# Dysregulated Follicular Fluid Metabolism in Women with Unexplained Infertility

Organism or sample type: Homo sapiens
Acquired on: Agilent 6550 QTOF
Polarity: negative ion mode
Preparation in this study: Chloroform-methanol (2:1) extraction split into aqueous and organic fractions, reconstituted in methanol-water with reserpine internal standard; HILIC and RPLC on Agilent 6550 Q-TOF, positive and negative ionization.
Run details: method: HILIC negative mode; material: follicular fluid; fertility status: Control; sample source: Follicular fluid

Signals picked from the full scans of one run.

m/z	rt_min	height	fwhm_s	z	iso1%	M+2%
330.0737	12.93	4.9e2	17	-	-	-
277.0827	12.93	3.2e2	17	-	-	-
268.0764	12.93	3.2e2	12	-	-	-
442.0639	12.99	1.0e3	44	-	-	-
495.0591	12.99	8.3e2	30	-	-	-
201.8293	12.99	7.8e2	201	-	-	-
265.0865	12.99	6.3e2	34	-	-	-
277.0458	12.99	6.0e2	19	-	-	-
309.0028	12.99	5.5e2	42	-	-	-
335.1171	12.99	5.2e2	23	-	-	-
422.0884	12.99	4.1e2	20	-	-	-
481.0586	12.99	3.9e2	10	-	-	-
396.0897	12.99	3.8e2	12	-	-	-
203.7946	13.03	6.0e2	126	-	-	-
321.0714	13.03	5.9e2	11	-	-	-
432.1264	13.03	5.9e2	22	-	-	-
298.0250	13.03	5.1e2	27	-	-	-
402.9900	13.03	3.5e2	22	-	-	-
143.0329	13.03	3.4e2	17	-	-	-
431.1172	13.04	8.6e2	26	-	-	-
245.0927	13.04	6.1e2	21	-	-	-
502.0654	13.04	3.9e2	46	-	-	-
367.1110	13.04	3.8e2	11	-	-	-
223.0419	13.04	3.7e2	12	-	-	-
574.2678	13.04	3.3e2	24	-	-	-
191.0156	13.08	1.5e3	33	-	-	-
371.8987	13.08	1.4e3	318	-	-	-
390.1155	13.08	7.8e2	13	-	-	-
261.8869	13.08	6.6e2	211	-	-	-
449.0899	13.08	4.4e2	28	-	-	-
221.8971	13.08	4.0e2	46	-	-	-
217.0415	13.08	3.9e2	13	-	-	-
401.0724	13.08	3.6e2	27	-	-	-
309.1091	13.08	3.5e2	18	-	-	-
185.8719	13.08	3.2e2	11	-	-	-
299.9468	13.10	8.4e2	183	-	-	-
419.0725	13.10	5.8e2	60	-	-	-
118.8967	13.10	5.4e2	29	-	-	-
115.0004	13.10	4.6e2	43	-	-	-
129.0151	13.10	3.7e2	36	-	-	-
270.9391	13.10	3.3e2	16	-	-	-
177.9055	13.10	3.2e2	12	-	-	-
391.0929	13.12	1.0e3	46	-	-	-
419.1184	13.12	7.5e2	41	-	-	-
502.2063	13.12	5.5e2	12	-	-	-
318.0543	13.12	5.1e2	7	-	-	-
279.0373	13.12	4.2e2	13	-	-	-
181.8340	13.12	2.6e2	17	-	-	-
193.0487	13.18	1.1e3	63	-	-	-
420.0938	13.18	6.7e2	20	-	-	-
343.1032	13.18	5.6e2	137	-	-	-
415.1040	13.18	5.3e2	44	-	-	-
460.1596	13.18	4.8e2	41	-	-	-
229.1139	13.18	4.3e2	23	-	-	-
341.1017	13.18	3.8e2	12	-	-	-
277.1182	13.18	3.2e2	20	-	-	-
465.5633	13.18	2.9e2	18	-	-	-
442.0984	13.20	5.4e2	16	-	-	-
279.0672	13.20	5.4e2	10	-	-	-
401.1225	13.20	4.3e2	37	-	-	-
372.0995	13.20	4.0e2	11	-	-	-
386.1468	13.20	3.5e2	17	-	-	-
164.0298	13.20	2.8e2	29	-	-	-
321.0668	13.21	7.3e2	33	-	-	-
450.0632	13.21	5.5e2	55	-	-	-
474.1632	13.21	5.3e2	17	-	-	-
474.2095	13.21	3.4e2	20	-	-	-
436.5647	13.21	3.0e2	16	-	-	-
132.9933	13.23	1.2e3	86	-	-	-
179.8368	13.23	4.6e2	15	-	-	-
501.1647	13.23	4.4e2	29	-	-	-
109.0277	13.23	4.1e2	27	-	-	-
332.0677	13.23	3.9e2	23	-	-	-
391.0966	13.27	8.6e2	16	-	-	-
354.1411	13.27	7.0e2	93	-	-	-
473.0642	13.27	6.9e2	42	-	-	-
291.0312	13.27	6.1e2	21	-	-	-
488.1568	13.27	5.3e2	136	-	-	-
221.0615	13.27	5.0e2	18	-	-	-
212.9256	13.27	4.3e2	10	-	-	-
618.2966	13.27	4.0e2	27	-	-	-
461.1621	13.27	3.4e2	20	-	-	-
218.0979	13.27	3.2e2	10	-	-	-
177.0343	13.28	1.5e3	10	-	-	-
443.0905	13.28	1.1e3	291	-	-	-
245.0912	13.28	7.5e2	107	-	-	-
501.0609	13.28	5.6e2	174	-	-	-
378.0869	13.28	5.4e2	77	-	-	-
152.9831	13.28	5.2e2	61	-	-	-
437.0684	13.28	3.5e2	21	-	-	-
504.2019	13.28	3.3e2	19	-	-	-
178.0336	13.28	3.2e2	7	-	-	-
243.0563	13.28	3.0e2	8	-	-	-
121.0245	13.28	2.7e2	9	-	-	-
414.1385	13.30	6.8e2	34	-	-	-
116.9245	13.30	6.7e2	193	-	-	-
237.0549	13.30	6.4e2	71	-	-	-
309.0407	13.30	6.2e2	48	-	-	-
330.0768	13.30	5.6e2	43	-	-	-
485.1753	13.30	5.5e2	144	-	-	-
312.9011	13.30	4.8e2	67	-	-	-
363.1327	13.30	4.0e2	39	-	-	-
367.0538	13.37	7.7e2	22	-	-	-
471.1615	13.37	6.7e2	82	-	-	-
457.1804	13.37	5.4e2	99	-	-	-
216.0657	13.37	3.9e2	26	-	-	-
166.8618	13.37	3.2e2	12	-	-	-
258.8140	13.38	1.7e3	264	-	-	-
402.1282	13.38	1.1e3	53	-	-	-
375.0948	13.38	7.9e2	45	-	-	-
190.9947	13.38	5.4e2	21	-	-	-
153.0174	13.38	5.0e2	29	-	-	-
502.1958	13.38	4.9e2	17	-	-	-
217.1016	13.38	4.3e2	43	-	-	-
399.1094	13.38	3.8e2	14	-	-	-
560.1895	13.38	3.2e2	8	-	-	-
138.8565	13.38	2.9e2	63	-	-	-
257.0643	13.40	1.4e3	438	-	-	-
251.0327	13.40	1.3e3	96	-	-	-
573.2636	13.40	9.6e2	195	1	32	-
194.9014	13.40	5.8e2	67	-	-	-
170.0129	13.40	5.7e2	17	-	-	-
367.1117	13.40	4.0e2	35	-	-	-
481.0561	13.40	3.6e2	21	-	-	-
309.1060	13.40	3.0e2	9	-	-	-
311.1644	13.40	2.8e2	18	-	-	-
333.1003	13.42	8.8e2	239	-	-	-
391.0914	13.42	8.2e2	14	-	-	-
176.8326	13.42	7.5e2	39	-	-	-
318.0549	13.42	4.4e2	10	-	-	-
234.9843	13.42	4.2e2	23	-	-	-
442.5667	13.42	3.5e2	20	-	-	-
125.8956	13.42	2.7e2	6	-	-	-
128.0072	13.45	8.5e2	95	-	-	-
174.0453	13.45	7.0e2	21	-	-	-
298.0283	13.45	5.9e2	85	-	-	-
445.0607	13.45	5.6e2	32	-	-	-
396.0995	13.45	4.3e2	37	-	-	-
349.0816	13.45	4.2e2	50	-	-	-
545.2417	13.45	3.5e2	20	-	-	-
335.1211	13.47	6.7e2	23	-	-	-
451.5694	13.47	5.3e2	124	-	-	-
343.0663	13.47	4.2e2	21	-	-	-
428.1218	13.47	4.1e2	18	-	-	-
252.0091	13.47	3.9e2	10	-	-	-
601.2366	13.47	3.9e2	21	-	-	-
221.0594	13.47	3.7e2	15	-	-	-
422.0916	13.47	3.7e2	29	-	-	-
148.8598	13.47	3.6e2	40	-	-	-
402.9908	13.47	3.3e2	14	-	-	-
267.0653	13.49	6.4e2	27	-	-	-
376.0966	13.49	3.4e2	16	-	-	-
304.0560	13.55	1.4e3	278	-	-	-
150.8857	13.55	5.8e2	48	-	-	-
554.1141	13.55	5.7e2	264	-	-	-
399.1056	13.55	5.2e2	67	-	-	-
162.0375	13.55	5.0e2	28	-	-	-
436.5646	13.55	4.7e2	11	-	-	-
177.9081	13.55	4.3e2	17	-	-	-
296.0253	13.57	5.8e2	30	-	-	-
318.0878	13.57	5.6e2	14	-	-	-
126.0213	13.57	4.2e2	42	-	-	-
223.0412	13.57	3.8e2	17	-	-	-
365.0364	13.57	3.3e2	20	-	-	-
129.0348	13.57	3.3e2	11	-	-	-
501.1710	13.58	6.7e2	70	-	-	-
419.0722	13.58	5.2e2	39	-	-	-
222.9869	13.58	4.4e2	34	-	-	-
408.0660	13.58	4.0e2	12	-	-	-
157.8594	13.58	2.9e2	11	-	-	-
436.0648	13.60	7.1e2	14	-	-	-
375.8926	13.60	5.4e2	107	-	-	-
259.9154	13.60	5.2e2	58	-	-	-
474.1654	13.60	4.3e2	38	-	-	-
219.0455	13.60	4.2e2	28	-	-	-
414.1060	13.64	1.0e3	93	-	-	-
316.0561	13.64	1.0e3	167	-	-	-
306.0552	13.64	5.5e2	23	-	-	-
178.0327	13.64	3.7e2	11	-	-	-
164.0313	13.64	3.4e2	19	-	-	-
372.1022	13.64	3.3e2	11	-	-	-
179.0513	13.66	1.7e3	31	-	-	-
171.0145	13.66	8.4e2	66	-	-	-
383.1738	13.66	4.6e2	45	-	-	-
432.1241	13.66	4.6e2	12	-	-	-
405.1718	13.66	4.6e2	68	-	-	-
309.1037	13.66	3.0e2	13	-	-	-
309.0422	13.67	8.3e2	62	-	-	-
450.0604	13.67	4.1e2	22	-	-	-
190.0562	13.67	4.0e2	31	-	-	-
129.0521	13.67	3.7e2	15	-	-	-
233.9990	13.67	3.4e2	40	-	-	-
217.0440	13.74	4.6e2	18	-	-	-
305.1116	13.74	4.5e2	11	-	-	-
437.1959	13.74	4.2e2	29	-	-	-
394.0985	13.74	4.1e2	9	-	-	-
354.0538	13.74	2.8e2	11	-	-	-
391.0940	13.75	8.9e2	43	-	-	-
516.5571	13.75	4.5e2	72	-	-	-
242.1712	13.75	3.5e2	28	-	-	-
193.0493	13.77	1.0e3	29	-	-	-
431.1163	13.77	9.2e2	91	-	-	-
421.0898	13.77	7.3e2	61	-	-	-
196.0296	13.77	5.9e2	77	-	-	-
335.1189	13.77	4.8e2	20	-	-	-
437.0615	13.77	3.8e2	22	-	-	-
292.0951	13.77	3.0e2	12	-	-	-
339.0281	13.77	3.0e2	30	-	-	-
480.0634	13.77	2.6e2	17	-	-	-
360.0975	13.79	5.6e2	43	-	-	-
278.0634	13.79	4.6e2	14	-	-	-
365.0420	13.79	4.4e2	68	-	-	-
273.0315	13.79	4.4e2	13	-	-	-
212.9235	13.79	4.1e2	26	-	-	-
276.9730	13.79	3.9e2	27	-	-	-
177.9043	13.79	3.9e2	16	-	-	-
473.0631	13.83	7.9e2	62	-	-	-
297.0791	13.83	7.8e2	42	-	-	-
369.0962	13.83	5.5e2	89	-	-	-
333.0661	13.83	5.3e2	11	-	-	-
332.0681	13.83	4.7e2	24	-	-	-
296.0284	13.83	4.6e2	14	-	-	-
229.1146	13.83	4.3e2	14	-	-	-
372.0951	13.83	4.3e2	10	-	-	-
330.9930	13.83	3.1e2	17	-	-	-
275.0468	13.84	1.4e3	133	-	-	-
253.8209	13.84	1.0e3	81	-	-	-
442.0981	13.84	6.5e2	36	-	-	-
318.0542	13.84	5.4e2	39	-	-	-
209.0261	13.84	4.5e2	21	-	-	-
460.1650	13.84	4.1e2	16	-	-	-
254.0385	13.86	9.1e2	33	-	-	-
192.9590	13.86	5.7e2	20	-	-	-
211.9692	13.86	5.0e2	65	-	-	-
405.1023	13.86	4.6e2	35	-	-	-
574.2650	13.86	4.4e2	43	-	-	-
118.8964	13.86	3.9e2	31	-	-	-
428.1213	13.86	3.8e2	12	-	-	-
349.0809	13.92	4.4e2	12	-	-	-
192.0517	13.92	4.1e2	17	-	-	-
279.0557	13.94	6.8e2	12	-	-	-
265.0872	13.94	6.8e2	40	-	-	-
164.9227	13.94	5.7e2	52	-	-	-
524.5620	13.94	4.6e2	44	-	-	-
332.1052	13.94	4.3e2	13	-	-	-
352.1153	13.94	3.6e2	21	-	-	-
437.1960	13.94	3.4e2	6	-	-	-
547.0630	13.94	2.8e2	7	-	-	-
547.0688	13.96	5.3e2	130	-	-	-
194.9011	13.96	4.9e2	123	-	-	-
177.9077	13.96	4.8e2	22	-	-	-
501.1717	13.96	4.1e2	19	-	-	-
298.0268	13.97	5.4e2	101	-	-	-
299.0213	13.97	4.5e2	10	-	-	-
450.0689	13.97	4.1e2	11	-	-	-
268.0793	13.97	4.0e2	21	-	-	-
573.2632	14.01	1.2e3	88	-	-	-
402.1335	14.01	9.0e2	45	-	-	-
442.0641	14.01	5.9e2	51	-	-	-
455.2054	14.01	5.3e2	69	-	-	-
219.0426	14.01	4.1e2	11	-	-	-
419.0668	14.01	3.7e2	12	-	-	-
179.8358	14.01	3.7e2	13	-	-	-
436.5647	14.01	3.6e2	22	-	-	-
198.8700	14.01	3.0e2	19	-	-	-
361.0922	14.03	8.7e2	28	-	-	-
277.0473	14.03	8.4e2	72	-	-	-
375.0985	14.03	7.0e2	11	-	-	-
279.0665	14.03	6.9e2	43	-	-	-
334.1371	14.03	6.6e2	57	-	-	-
528.2175	14.03	3.1e2	35	-	-	-
502.2033	14.04	5.8e2	46	-	-	-
424.0867	14.04	5.2e2	58	-	-	-
386.1406	14.04	4.1e2	17	-	-	-
415.1003	14.04	4.0e2	18	-	-	-
403.1417	14.04	3.7e2	23	-	-	-
309.1093	14.04	3.5e2	15	-	-	-
236.0682	14.04	2.9e2	19	-	-	-
275.0999	14.04	2.7e2	10	-	-	-
444.0941	14.11	3.0e2	11	-	-	-
267.0663	14.13	1.3e3	22	-	-	-
306.0540	14.13	6.4e2	29	-	-	-
473.1710	14.13	6.1e2	52	-	-	-
208.9079	14.13	5.2e2	20	-	-	-
332.0660	14.13	4.9e2	13	-	-	-
153.0151	14.13	4.4e2	36	-	-	-
178.0262	14.13	4.3e2	15	-	-	-
265.0485	14.13	4.2e2	19	-	-	-
152.9835	14.13	4.1e2	26	-	-	-
401.0706	14.13	3.1e2	11	-	-	-
261.8075	14.14	1.0e3	106	-	-	-
558.1914	14.14	6.4e2	195	-	-	-
256.8154	14.16	1.1e3	35	-	-	-
187.0691	14.16	7.5e2	109	-	-	-
387.0934	14.16	6.1e2	144	-	-	-
309.0047	14.16	4.5e2	44	-	-	-
263.8858	14.16	3.5e2	14	-	-	-
476.2058	14.16	3.2e2	11	-	-	-
460.1497	14.16	3.1e2	12	-	-	-
487.5565	14.16	2.7e2	12	-	-	-
254.0394	14.20	9.3e2	42	-	-	-
321.0699	14.20	7.3e2	68	-	-	-
343.1033	14.20	6.4e2	11	-	-	-
474.1606	14.20	6.3e2	28	-	-	-
360.0970	14.20	5.9e2	53	-	-	-
256.0525	14.20	5.6e2	19	-	-	-
150.8857	14.20	5.3e2	34	-	-	-
330.0802	14.20	4.7e2	10	-	-	-
437.0704	14.20	4.5e2	26	-	-	-
263.0486	14.20	4.1e2	17	-	-	-
341.0994	14.20	3.9e2	17	-	-	-
422.0999	14.20	2.9e2	10	-	-	-
319.0842	14.21	1.1e3	90	-	-	-
218.0623	14.21	8.3e2	6	-	-	-
254.0174	14.21	5.7e2	25	-	-	-
110.0216	14.21	4.1e2	33	-	-	-
148.8603	14.21	3.8e2	17	-	-	-
515.0551	14.21	3.4e2	35	-	-	-
118.9765	14.21	3.2e2	16	-	-	-
419.0734	14.23	5.8e2	20	-	-	-
461.1554	14.23	5.8e2	27	-	-	-
501.1679	14.23	5.1e2	41	-	-	-
402.9905	14.23	3.6e2	11	-	-	-
325.0552	14.23	3.6e2	27	-	-	-
354.0532	14.23	2.7e2	15	-	-	-
357.0824	14.30	9.9e2	211	-	-	-
237.0563	14.30	9.1e2	52	-	-	-
354.1410	14.30	7.9e2	98	-	-	-
190.0556	14.30	7.1e2	24	-	-	-
255.0126	14.30	5.0e2	49	-	-	-
305.1108	14.30	3.7e2	21	-	-	-
601.2361	14.30	3.1e2	24	-	-	-
351.1188	14.30	3.0e2	17	-	-	-
272.9309	14.30	2.8e2	20	-	-	-
219.0451	14.31	4.9e2	19	-	-	-
332.1069	14.31	4.5e2	24	-	-	-
260.8102	14.31	4.5e2	58	-	-	-
349.0806	14.31	4.4e2	10	-	-	-
442.1325	14.31	3.9e2	29	-	-	-
121.0258	14.31	3.9e2	40	-	-	-
429.0724	14.31	3.9e2	19	-	-	-
224.8329	14.31	3.3e2	11	-	-	-
386.0671	14.31	2.7e2	10	-	-	-
190.0120	14.33	8.8e2	61	-	-	-
174.0495	14.33	7.6e2	13	-	-	-
166.0479	14.33	4.3e2	9	-	-	-
100.0743	14.33	4.0e2	16	-	-	-
212.9231	14.35	4.8e2	35	-	-	-
661.3193	14.35	4.5e2	58	-	-	-
363.1311	14.35	3.5e2	23	-	-	-
234.9807	14.35	2.7e2	13	-	-	-
168.0258	14.39	1.2e3	80	-	-	-
193.0474	14.39	1.1e3	55	-	-	-
250.0699	14.39	8.3e2	191	-	-	-
361.0944	14.39	8.2e2	107	-	-	-
215.0248	14.39	8.2e2	43	-	-	-
375.0909	14.39	7.1e2	33	-	-	-
412.1066	14.39	6.9e2	69	-	-	-
279.0342	14.39	4.5e2	13	-	-	-
457.1778	14.39	4.4e2	12	-	-	-
217.0243	14.39	4.0e2	14	-	-	-
140.0310	14.39	3.8e2	33	-	-	-
293.0969	14.39	3.4e2	17	-	-	-
450.0933	14.39	3.3e2	13	-	-	-
319.0867	14.40	1.0e3	19	-	-	-
200.8004	14.40	7.8e2	170	-	-	-
297.0779	14.40	7.0e2	29	-	-	-
309.0434	14.40	6.7e2	14	-	-	-
330.0758	14.40	4.7e2	6	-	-	-
209.0251	14.40	4.4e2	15	-	-	-
192.0531	14.40	3.4e2	16	-	-	-
128.0077	14.42	8.6e2	20	-	-	-
261.0503	14.42	7.1e2	74	-	-	-
395.0887	14.42	6.1e2	10	-	-	-
432.1294	14.42	6.0e2	110	-	-	-
318.0898	14.42	5.8e2	103	-	-	-
278.0600	14.42	3.9e2	12	-	-	-
125.8960	14.42	3.4e2	40	-	-	-
200.0508	14.42	3.0e2	15	-	-	-
391.0972	14.49	8.2e2	13	-	-	-
122.0213	14.49	5.2e2	63	-	-	-
450.0642	14.49	5.2e2	19	-	-	-
397.1669	14.49	5.2e2	16	-	-	-
442.5658	14.49	4.4e2	18	-	-	-
227.0986	14.49	3.6e2	16	-	-	-
149.0046	14.49	3.2e2	15	-	-	-
108.0422	14.50	1.1e3	112	-	-	-
436.0691	14.50	6.8e2	13	-	-	-
473.0666	14.50	5.7e2	15	-	-	-
444.0885	14.50	4.0e2	11	-	-	-
419.0667	14.50	3.9e2	14	-	-	-
235.0056	14.52	4.0e2	18	-	-	-
443.1703	14.52	3.8e2	14	-	-	-
530.2415	14.52	2.9e2	15	-	-	-
173.0067	14.54	8.8e2	42	-	-	-
369.0965	14.54	4.8e2	38	-	-	-
192.9582	14.54	4.7e2	42	-	-	-
309.1669	14.54	4.4e2	15	-	-	-
516.5609	14.54	3.5e2	17	-	-	-
311.1599	14.54	3.3e2	16	-	-	-
